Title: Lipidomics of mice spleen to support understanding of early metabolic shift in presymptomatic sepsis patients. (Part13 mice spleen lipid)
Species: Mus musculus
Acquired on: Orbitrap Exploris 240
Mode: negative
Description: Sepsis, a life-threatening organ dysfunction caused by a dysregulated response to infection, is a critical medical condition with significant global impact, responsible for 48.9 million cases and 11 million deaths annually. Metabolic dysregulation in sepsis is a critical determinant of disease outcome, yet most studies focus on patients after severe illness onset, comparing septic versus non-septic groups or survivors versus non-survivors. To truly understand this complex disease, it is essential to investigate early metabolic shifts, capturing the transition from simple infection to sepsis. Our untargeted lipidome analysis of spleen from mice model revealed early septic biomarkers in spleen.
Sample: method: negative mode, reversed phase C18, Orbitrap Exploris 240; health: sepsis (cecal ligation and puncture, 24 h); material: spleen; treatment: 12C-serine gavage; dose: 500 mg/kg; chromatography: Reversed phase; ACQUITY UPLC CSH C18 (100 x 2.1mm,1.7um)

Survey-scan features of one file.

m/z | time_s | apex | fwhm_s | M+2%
545.346 | 400 | 4.3e5 | 6 | -
486.280 | 400 | 3.5e5 | 4 | -
229.921 | 400 | 3.5e5 | 6 | -
867.188 | 400 | 3.0e5 | 16 | -
554.221 | 400 | 2.9e5 | 3 | -
530.270 | 400 | 2.8e5 | 4 | -
547.322 | 401 | 1.2e6 | 5 | -
235.926 | 401 | 8.9e5 | 7 | -
249.978 | 401 | 8.8e5 | 7 | -
421.226 | 401 | 7.2e5 | 5 | -
225.897 | 401 | 7.1e5 | 5 | -
242.943 | 401 | 6.5e5 | 24 | -
311.169 | 401 | 6.3e5 | 14 | -
239.949 | 401 | 6.0e5 | 5 | -
217.866 | 401 | 5.4e5 | 6 | -
339.200 | 401 | 3.2e5 | 8 | -
591.329 | 401 | 2.3e6 | 6 | 8
953.122 | 401 | 1.8e6 | 8 | 77
221.025 | 401 | 1.1e6 | 8 | -
880.213 | 401 | 8.8e5 | 14 | 22
601.227 | 401 | 6.1e5 | 5 | -
531.350 | 401 | 5.0e5 | 5 | -
325.184 | 401 | 5.0e5 | 10 | -
931.678 | 401 | 3.1e5 | 4 | -
869.185 | 401 | 3.0e5 | 15 | -
1070.114 | 401 | 2.9e5 | 11 | -
1043.172 | 401 | 2.7e5 | 9 | -
877.126 | 402 | 1.5e6 | 8 | 68
967.174 | 402 | 1.0e6 | 8 | 90
371.066 | 402 | 5.8e5 | 8 | 20
743.139 | 402 | 5.1e5 | 14 | -
590.333 | 402 | 4.9e5 | 6 | -
387.097 | 402 | 3.7e5 | 10 | -
982.226 | 402 | 3.2e5 | 5 | -
981.226 | 402 | 3.1e5 | 6 | -
313.078 | 403 | 2.4e6 | 10 | 14
297.047 | 403 | 7.7e5 | 10 | 16
240.059 | 403 | 4.1e5 | 12 | -
983.225 | 403 | 3.6e5 | 6 | 31
885.548 | 403 | 3.1e5 | 7 | -
241.056 | 403 | 3.2e5 | 11 | -
1082.146 | 403 | 2.9e5 | 9 | -
737.537 | 404 | 5.6e5 | 8 | 33
1095.219 | 404 | 5.4e5 | 6 | 86
1080.144 | 405 | 2.7e5 | 10 | -
883.540 | 405 | 3.8e5 | 8 | -
815.553 | 406 | 1.3e6 | 8 | 16
877.523 | 406 | 7.5e5 | 8 | -
945.510 | 406 | 3.9e5 | 8 | -
799.137 | 407 | 7.4e5 | 14 | -
977.133 | 407 | 6.1e5 | 15 | -
933.127 | 407 | 1.8e6 | 8 | 60
962.079 | 407 | 1.5e6 | 6 | 62
853.136 | 407 | 4.2e5 | 5 | 102
880.153 | 407 | 2.8e5 | 5 | -
952.051 | 408 | 1.2e6 | 5 | 99
909.550 | 408 | 6.5e5 | 6 | -
881.153 | 408 | 3.0e5 | 5 | 43
299.002 | 408 | 3.0e5 | 24 | -
826.560 | 408 | 2.7e5 | 11 | -
976.132 | 409 | 7.4e5 | 16 | -
818.067 | 409 | 5.9e5 | 17 | 96
944.019 | 409 | 3.4e5 | 6 | 51
947.178 | 409 | 1.3e6 | 22 | 70
967.103 | 409 | 7.8e5 | 22 | -
738.507 | 409 | 7.2e5 | 7 | -
929.132 | 410 | 1.7e6 | 12 | -
980.518 | 410 | 4.1e5 | 8 | 20
956.151 | 411 | 1.3e6 | 10 | -
968.101 | 411 | 9.0e5 | 22 | 46
801.129 | 411 | 6.4e5 | 18 | -
918.547 | 411 | 6.0e5 | 8 | 28
985.048 | 411 | 3.2e5 | 8 | -
984.049 | 411 | 3.1e5 | 8 | -
983.050 | 411 | 3.0e5 | 8 | -
1038.078 | 412 | 1.6e6 | 9 | 74
966.104 | 412 | 9.2e5 | 22 | -
931.131 | 412 | 1.8e6 | 12 | -
957.152 | 412 | 1.3e6 | 10 | 51
958.072 | 412 | 7.1e5 | 20 | -
956.072 | 412 | 5.6e5 | 18 | -
1036.097 | 412 | 3.6e5 | 17 | -
1028.050 | 413 | 2.3e6 | 8 | 100
770.513 | 413 | 8.4e5 | 7 | 14
1011.128 | 414 | 1.9e6 | 10 | 26
1020.019 | 414 | 1.2e6 | 8 | 53
1018.021 | 414 | 9.5e5 | 8 | -
818.516 | 414 | 3.6e5 | 7 | -
960.071 | 416 | 3.9e5 | 22 | -
1146.092 | 416 | 2.7e5 | 7 | 75
957.073 | 416 | 3.8e5 | 20 | -
1026.067 | 420 | 4.5e5 | 15 | -
810.528 | 420 | 3.6e5 | 9 | 15
1094.037 | 420 | 2.8e5 | 10 | 65
341.049 | 420 | 2.8e5 | 23 | -
782.637 | 421 | 1.4e6 | 8 | 13
878.125 | 421 | 9.5e5 | 35 | -
967.173 | 421 | 8.9e5 | 16 | 83
219.845 | 421 | 6.8e5 | 20 | -
1083.152 | 421 | 5.8e5 | 13 | 73
